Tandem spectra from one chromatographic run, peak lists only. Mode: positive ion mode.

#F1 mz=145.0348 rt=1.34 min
55.9342 [177]  62.9822 [1000]  63.0254 [25]  73.9439 [93]  104.0086 [319]  116.9908 [24]

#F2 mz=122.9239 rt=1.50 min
42.0341 [1000]  82.0431 [402]

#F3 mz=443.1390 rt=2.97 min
233.0405 [125]  233.0648 [1000]  400.1192 [28]

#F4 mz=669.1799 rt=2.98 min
211.0816 [50]  249.0381 [131]  459.1048 [1000]  564.1411 [40]  669.1799 [107]

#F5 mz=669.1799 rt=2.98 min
211.0827 [132]  459.1045 [1000]

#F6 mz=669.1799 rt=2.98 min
211.0827 [224]  249.0288 [536]  267.0380 [39]  354.0684 [42]  374.0841 [33]  459.1045 [1000]

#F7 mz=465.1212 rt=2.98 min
224.0907 [24]  255.0461 [1000]  445.1156 [261]  465.1228 [424]

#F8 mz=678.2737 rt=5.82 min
302.1434 [16]  528.0390 [14]  531.2224 [104]  555.4536 [34]  568.2032 [18]  572.2499 [14]
612.9250 [16]  616.2748 [638]  617.2925 [13]  618.5925 [17]  650.2694 [46]  678.2730 [1000]

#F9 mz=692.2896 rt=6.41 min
293.0905 [58]  309.1210 [74]  316.1635 [102]  334.1737 [91]  413.2150 [69]  434.1675 [97]
517.2426 [181]  545.2380 [777]  574.2622 [78]  586.2641 [362]  604.2710 [63]  630.2908 [1000]
648.3011 [440]  692.2908 [58]

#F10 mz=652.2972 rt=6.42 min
70.0656 [132]  84.0795 [37]  133.0648 [44]  140.0701 [37]  161.0600 [1000]  181.1353 [85]
216.1024 [113]  241.1345 [47]  244.0970 [179]  269.1280 [522]  287.1402 [206]  297.1228 [84]
315.1339 [81]  412.1861 [51]

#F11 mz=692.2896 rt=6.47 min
309.1229 [136]  316.1630 [157]  345.1897 [74]  431.2266 [94]  434.1667 [89]  452.1823 [117]
473.2097 [62]  517.2413 [347]  545.2369 [824]  574.2611 [79]  586.2645 [233]  604.2734 [99]
630.2889 [1000]  648.2994 [476]

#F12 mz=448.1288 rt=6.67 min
85.0292 [21]  146.0447 [51]  155.1412 [22]  186.2221 [120]  205.1942 [20]  271.2078 [21]
273.2241 [20]  290.2499 [25]  317.2102 [20]  324.2532 [32]  336.0029 [71]  374.0528 [40]
392.0669 [1000]  448.1299 [552]

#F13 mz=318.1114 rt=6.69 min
56.9645 [125]  122.9746 [953]  124.9894 [586]  152.9838 [226]  160.9775 [266]  165.0587 [695]
173.0275 [186]  175.0424 [519]  178.9883 [1000]  179.9973 [200]  193.0532 [349]  200.0380 [121]
218.0473 [660]  236.0590 [416]

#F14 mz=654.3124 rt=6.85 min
112.0750 [13]  140.0710 [32]  209.1283 [50]  243.1330 [26]  280.1657 [581]  281.1715 [26]
315.1294 [13]  340.1871 [167]  411.1741 [12]  411.2242 [365]  412.2238 [16]  523.2538 [44]
654.3140 [1000]

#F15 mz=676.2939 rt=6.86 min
161.0591 [98]  216.0997 [67]  231.1108 [98]  309.1204 [113]  315.1341 [69]  337.1160 [80]
355.1264 [82]  434.1687 [136]  452.1811 [395]  501.2098 [64]  517.2415 [478]  545.2370 [1000]
563.2483 [95]  676.2961 [323]

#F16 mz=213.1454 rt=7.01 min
42.9801 [218]  55.9335 [887]  55.9705 [38]  56.9420 [423]  81.0782 [80]  84.9591 [1000]
84.9768 [166]  105.0014 [279]  105.9605 [238]  108.0676 [852]  108.1216 [51]  122.9474 [870]
122.9920 [35]  124.9657 [77]

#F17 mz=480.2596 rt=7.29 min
89.1063 [27]  366.1812 [1000]  392.1615 [205]  480.2611 [473]

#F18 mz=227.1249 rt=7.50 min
42.0328 [1000]  42.0495 [129]  42.0674 [97]  69.0327 [809]  70.9804 [198]  84.9603 [387]
99.1156 [22]  116.0638 [132]  223.0283 [136]

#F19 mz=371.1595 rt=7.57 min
85.0283 [32]  184.0760 [1000]  185.0817 [39]  186.0909 [31]  226.1222 [268]  269.1285 [289]
287.1375 [24]

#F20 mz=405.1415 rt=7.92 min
158.0950 [79]  160.0730 [133]  162.0164 [171]  174.1282 [77]  176.0453 [93]  184.0754 [1000]
202.0486 [120]  203.0539 [522]  204.0609 [165]  224.0676 [130]  254.1166 [97]  321.1234 [82]
363.1311 [95]  377.1466 [133]

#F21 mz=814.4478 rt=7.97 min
354.2635 [56]  355.1648 [24]  372.2748 [332]  383.1607 [831]  384.1646 [24]  414.2836 [38]
432.2956 [1000]  814.4494 [155]

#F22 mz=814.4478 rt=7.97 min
74.0234 [25]  104.0334 [52]  274.2550 [22]  354.2637 [406]  355.1645 [60]  372.2750 [894]
373.2797 [32]  383.1604 [1000]  383.2379 [21]  384.1638 [25]  414.2852 [32]  432.2955 [293]

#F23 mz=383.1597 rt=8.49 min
98.0602 [38]  140.0704 [33]  182.0811 [1000]  184.0753 [362]  226.1232 [50]  347.1388 [99]
365.1493 [264]

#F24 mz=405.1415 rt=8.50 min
134.0196 [52]  160.0354 [21]  162.0144 [209]  162.0470 [21]  174.0518 [105]  176.0449 [44]
184.0746 [1000]  184.1838 [31]  203.0558 [177]  204.0629 [139]  207.0651 [309]  207.1583 [27]
345.1198 [20]  405.1412 [79]

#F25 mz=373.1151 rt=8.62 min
109.1021 [100]  145.0635 [25]  172.0774 [71]  173.0618 [22]  182.1037 [57]  227.0876 [23]
273.0615 [94]  274.0708 [164]  274.2391 [32]  289.0949 [1000]  290.0978 [49]  291.7990 [28]
332.1731 [20]

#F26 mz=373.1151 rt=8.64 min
77.0400 [116]  81.0695 [101]  107.0090 [45]  184.9313 [56]  229.8996 [22]  272.7064 [40]
273.0594 [74]  274.0713 [240]  289.0948 [1000]  290.0987 [119]  333.0980 [28]

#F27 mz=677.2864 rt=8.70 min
144.0806 [6]  157.0739 [17]  211.0061 [5]  304.1466 [22]  330.7688 [6]  332.1393 [113]
346.1539 [123]  545.3384 [13]  673.4567 [8]  673.4924 [8]  677.2881 [1000]

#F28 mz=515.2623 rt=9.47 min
72.0797 [102]  94.0611 [129]  109.0649 [78]  185.1328 [130]  188.0691 [137]  189.0221 [74]
198.0496 [87]  200.0381 [145]  220.1430 [76]  353.1591 [134]  396.1851 [60]  487.2698 [72]
488.4931 [66]  515.2618 [1000]

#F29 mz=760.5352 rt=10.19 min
56.0484 [49]  60.0441 [764]  72.0441 [30]  81.0704 [27]  83.0861 [25]  310.3107 [237]
311.3132 [38]  328.3205 [261]  346.3320 [1000]  347.3334 [25]  406.9485 [20]  522.3604 [26]
595.8670 [28]

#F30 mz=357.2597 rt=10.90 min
98.9718 [700]  138.8798 [55]  163.1111 [646]  219.0630 [161]  232.1025 [1000]  232.1444 [72]
232.1828 [39]  243.0763 [458]  336.2022 [154]

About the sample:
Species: Aspergillus section Flavi
Mass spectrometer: Agilent Quadrupole Time-of-Flight LC/MS
Time: 7 days
Material: agar culture plugs
Extract: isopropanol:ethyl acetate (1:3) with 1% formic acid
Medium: Czapek yeast agar (CYA)
Project: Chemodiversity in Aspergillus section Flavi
